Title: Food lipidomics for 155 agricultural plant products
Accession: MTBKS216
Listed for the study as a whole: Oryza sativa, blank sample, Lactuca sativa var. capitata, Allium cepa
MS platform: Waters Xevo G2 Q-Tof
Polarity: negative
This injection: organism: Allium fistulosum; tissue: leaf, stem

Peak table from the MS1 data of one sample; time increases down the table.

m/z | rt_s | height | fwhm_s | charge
221.8422 | 30 | 7.7e2 | 2 | -
257.8211 | 30 | 4.3e2 | 3 | -
229.8761 | 30 | 2.0e2 | 2 | -
187.8621 | 30 | 2.2e2 | 2 | -
261.8910 | 30 | 4.0e2 | 3 | -
132.8664 | 30 | 3.4e2 | 2 | -
162.8392 | 31 | 4.6e2 | 7 | -
127.0183 | 31 | 5.9e2 | 1 | -
252.9996 | 31 | 2.8e2 | 2 | -
187.9407 | 31 | 2.1e2 | 3 | -
137.0076 | 31 | 1.9e2 | 2 | -
364.9712 | 32 | 2.8e2 | 2 | -
144.8825 | 32 | 2.1e2 | 2 | -
130.0399 | 32 | 1.9e2 | 2 | -
217.8545 | 32 | 1.9e2 | 1 | -
160.8400 | 32 | 5.7e2 | 2 | -
341.0481 | 32 | 2.9e2 | 3 | -
239.0687 | 32 | 4.0e2 | 5 | -
360.9865 | 33 | 4.2e2 | 2 | -
303.9376 | 33 | 3.1e2 | 2 | -
206.9745 | 34 | 4.4e2 | 6 | -
257.8192 | 34 | 4.0e2 | 4 | -
144.8801 | 34 | 3.8e2 | 4 | -
261.8920 | 34 | 3.1e2 | 2 | -
259.8187 | 34 | 2.5e2 | 2 | -
669.4621 | 34 | 2.3e2 | 2 | -
158.9745 | 34 | 1.9e2 | 2 | -
295.0446 | 35 | 3.1e2 | 1 | -
137.0095 | 35 | 2.5e2 | 4 | -
263.8898 | 35 | 2.8e2 | 2 | -
318.7203 | 35 | 1.9e2 | 6 | -
341.0529 | 35 | 2.6e2 | 1 | -
100.9338 | 36 | 5.6e2 | 2 | -
164.8276 | 36 | 2.5e2 | 2 | -
197.8104 | 36 | 4.9e2 | 5 | -
178.9798 | 36 | 3.2e2 | 2 | -
141.8681 | 36 | 2.6e2 | 2 | -
101.9371 | 36 | 3.3e2 | 1 | -
187.8607 | 36 | 3.1e2 | 4 | -
223.8436 | 36 | 2.1e2 | 4 | -
256.9580 | 37 | 1.8e2 | 5 | -
134.8653 | 37 | 5.4e2 | 4 | -
320.7136 | 37 | 3.4e2 | 3 | -
142.8837 | 37 | 2.7e2 | 2 | -
299.0012 | 37 | 2.6e2 | 3 | -
261.8919 | 37 | 3.4e2 | 4 | -
252.9948 | 37 | 2.6e2 | 4 | -
341.0499 | 38 | 4.3e2 | 1 | -
132.8675 | 38 | 3.6e2 | 3 | -
136.8654 | 38 | 2.6e2 | 3 | -
223.8350 | 38 | 2.2e2 | 2 | -
295.0466 | 39 | 3.1e2 | 2 | -
206.9693 | 39 | 4.7e2 | 2 | -
295.0393 | 39 | 1.9e2 | 3 | -
322.7195 | 39 | 4.3e2 | 4 | -
195.8102 | 39 | 2.5e2 | 3 | -
109.0394 | 40 | 7.9e2 | 1 | -
263.8894 | 40 | 2.7e2 | 3 | -
174.9593 | 40 | 2.5e2 | 4 | -
230.9600 | 40 | 2.2e2 | 2 | -
158.9739 | 40 | 4.0e2 | 3 | -
236.1030 | 41 | 2.4e2 | 2 | -
669.4670 | 41 | 1.8e2 | 2 | -
263.8930 | 42 | 3.2e2 | 1 | -
197.8089 | 42 | 5.1e2 | 3 | -
144.8804 | 42 | 3.6e2 | 2 | -
199.8063 | 42 | 3.4e2 | 4 | -
125.8714 | 42 | 2.1e2 | 2 | -
293.1756 | 42 | 6.6e2 | 5 | -
100.9335 | 42 | 5.8e2 | 5 | -
195.8037 | 42 | 4.7e2 | 3 | -
341.0532 | 42 | 3.3e2 | 2 | -
160.8456 | 42 | 2.2e2 | 2 | -
182.9553 | 42 | 1.8e2 | 3 | -
257.8194 | 42 | 6.2e2 | 4 | -
184.9542 | 42 | 2.1e2 | 1 | -
399.9170 | 43 | 3.3e2 | 2 | -
178.9744 | 43 | 3.6e2 | 2 | -
261.8922 | 44 | 4.9e2 | 2 | -
295.0414 | 44 | 4.7e2 | 1 | -
189.8565 | 44 | 2.8e2 | 3 | -
195.8139 | 44 | 2.7e2 | 2 | -
134.8627 | 45 | 2.4e2 | 6 | -
197.8109 | 45 | 4.0e2 | 2 | -
206.9731 | 45 | 5.0e2 | 2 | -
255.8218 | 46 | 4.8e2 | 2 | -
182.9229 | 46 | 3.0e2 | 1 | -
158.9733 | 46 | 2.5e2 | 2 | -
182.9569 | 46 | 1.9e2 | 4 | -
194.0812 | 46 | 1.8e2 | 2 | -
132.8644 | 46 | 7.3e2 | 2 | -
261.8921 | 46 | 2.6e2 | 2 | -
125.8770 | 46 | 2.2e2 | 3 | -
303.9398 | 47 | 3.9e2 | 2 | -
294.1796 | 47 | 3.0e2 | 1 | -
162.8436 | 47 | 3.0e2 | 2 | -
293.1841 | 47 | 2.9e2 | 1 | -
798.3835 | 47 | 2.2e2 | 2 | -
197.8073 | 47 | 5.8e2 | 3 | -
137.0098 | 47 | 2.9e2 | 2 | -
